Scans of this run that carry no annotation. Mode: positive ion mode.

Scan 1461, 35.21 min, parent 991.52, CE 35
> 20 %: 878.45; 963.46; 973.54; 974.54. 5–20 %: 480.29; 551.35; 647.32; 664.33; 666.30; 692.54; 747.42; 761.52; 763.34; 764.35; 765.32; 777.46; 779.35; 805.41; 854.55; 859.81; 860.54; 861.52; 862.56; 875.62; 876.58; 877.77; 892.52; 946.12; 946.79; 955.53; 956.56; 972.61. ≤ 5 %: 649.50; 760.75; 874.65; 945.23.

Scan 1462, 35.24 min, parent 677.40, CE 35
> 20 %: 232.13; 256.94; 303.25; 333.13; 375.13; 400.20; 404.14; 417.25; 446.15; 472.36; 517.25; 641.44; 642.33; 659.16; 660.31. 5–20 %: 233.10; 260.95; 287.23; 325.21; 353.23; 359.24; 376.12; 387.05; 401.29; 418.23; 449.09; 489.25; 499.54; 530.40; 582.92; 615.28; 632.71; 633.53; 657.16; 658.20; 668.24.

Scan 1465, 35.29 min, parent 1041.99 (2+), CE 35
> 20 %: 375.25; 488.39; 601.32; 729.52; 798.52; 840.56; 857.48; 903.64; 933.34; 934.34; 941.96; 1020.67; 1021.70; 1023.91; 1024.77; 1149.61; 1209.50; 1226.46; 1250.72; 1251.83; 1354.46; 1364.67; 1365.80; 1482.44; 1492.79; 1578.54; 1595.55; 1652.73; 1690.63; 1691.67; 1708.67; 1709.68; 1806.81; 1823.63; 1824.67; 1936.77.

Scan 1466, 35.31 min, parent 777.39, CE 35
> 20 %: 447.25; 633.35; 759.47; 760.41. 5–20 %: 276.21; 390.27; 567.22; 568.25; 585.31; 586.25; 603.25; 630.47; 690.42; 698.42; 715.46; 716.38; 724.37; 732.65; 733.48; 741.43; 742.43; 747.38; 754.58; 758.87. ≤ 5 %: 373.38; 388.26; 457.35; 540.25; 541.25; 550.25; 558.34; 615.42; 616.40; 642.40; 714.69; 731.55.

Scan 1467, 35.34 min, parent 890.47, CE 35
> 20 %: 447.28; 690.38; 777.50; 854.63; 855.53; 871.88; 872.55; 873.48. 5–20 %: 390.34; 633.39; 655.46; 673.37; 691.43; 698.44; 699.38; 759.35; 760.46; 775.57; 778.52; 811.45; 828.57; 829.58; 837.60; 844.55; 845.44; 846.47; 853.68; 860.55. ≤ 5 %: 598.44; 671.18; 672.32; 825.47; 836.75; 859.25; 869.28; 870.74.

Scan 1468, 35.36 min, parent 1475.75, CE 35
> 20 %: 464.40; 988.38; 1160.65; 1431.63; 1457.75; 1458.77. 5–20 %: 446.21; 857.43; 875.46; 1215.62; 1383.76; 1413.71; 1414.82; 1415.62; 1427.79; 1439.71; 1440.81; 1441.84; 1445.71; 1456.97. ≤ 5 %: 420.36; 555.26; 579.33; 601.29; 619.10; 746.98; 852.38; 917.14; 971.43; 1047.50; 1101.08; 1116.74; 1142.59; 1143.52; 1216.74; 1422.65.

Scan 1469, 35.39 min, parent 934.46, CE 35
> 20 %: 915.92; 916.72; 917.57. 5–20 %: 464.24; 898.49; 899.44. ≤ 5 %: 889.72; 890.65.

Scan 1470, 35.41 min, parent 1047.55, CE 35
> 20 %: 464.21; 1003.54; 1012.50; 1028.62; 1029.54; 1030.61. 5–20 %: 420.47; 446.22; 562.33; 789.58; 806.49; 917.28; 985.58; 999.60; 1001.63; 1002.84; 1007.07; 1011.26; 1013.64; 1015.68; 1016.66; 1017.58; 1020.70; 1024.40; 1025.25. ≤ 5 %: 363.37; 419.87; 560.48; 685.30; 916.09; 964.75; 965.60; 992.81; 998.21; 1010.30; 1019.84.

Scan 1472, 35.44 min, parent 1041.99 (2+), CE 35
> 20 %: 375.23; 488.28; 601.48; 729.50; 827.22; 857.51; 903.69; 933.30; 934.31; 942.19; 1020.63; 1021.63; 1023.81; 1024.64; 1025.57; 1149.63; 1208.39; 1226.43; 1250.61; 1354.46; 1364.68; 1365.70; 1482.52; 1492.78; 1577.57; 1578.61; 1595.62; 1596.61; 1652.89; 1690.51; 1691.61; 1708.74; 1709.75; 1823.65; 1824.65; 1936.78.

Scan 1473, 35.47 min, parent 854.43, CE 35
> 20 %: 835.84; 836.50. 5–20 %: 397.15; 484.40; 597.36; 690.36; 708.39; 725.54; 818.46; 819.41. ≤ 5 %: 310.14; 353.05; 440.33; 509.04; 558.24; 603.07; 610.36; 672.39; 697.43; 707.55; 731.69; 732.51; 740.01; 777.45; 782.60; 817.68; 823.63; 826.53; 827.39; 832.60; 833.91; 834.97; 837.55; 841.36; 842.29; 844.45.

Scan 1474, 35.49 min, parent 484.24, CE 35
> 20 %: 310.23; 431.30; 436.25; 448.24; 465.43; 466.27. 5–20 %: 147.14; 292.26; 320.11; 397.25; 439.08; 440.14; 441.15; 449.20; 454.19; 455.26; 467.22; 474.55. ≤ 5 %: 247.26; 275.05; 293.29; 301.90; 337.22; 338.06; 352.91; 370.13; 371.15; 379.17; 385.25; 390.28; 413.42; 430.33; 438.08; 447.52; 456.19; 475.39.

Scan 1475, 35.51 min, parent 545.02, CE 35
> 20 %: 355.88; 383.92. 5–20 %: 526.28; 527.13; 528.21. ≤ 5 %: 184.06; 384.90; 386.09; 500.94; 508.40; 509.29.

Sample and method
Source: Homo sapiens
Acquired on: Thermo LTQ XL
Study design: In-gel proteomic characterization of pooled exercise-induced sweat to deepen coverage of the sweat protein content. Pooled sweat was separated on two SDS-PAGE gels with different loading (peptide-based vs protein-based), and gel slices were analysed.
Treatment: exercise on treadmill
Material: sweat
Method: gel loaded with 175ug_Peptide
Fraction: gel slice 2
Dataset: The in-gel proteomic characterization of exercise-induced sweat - (part III)
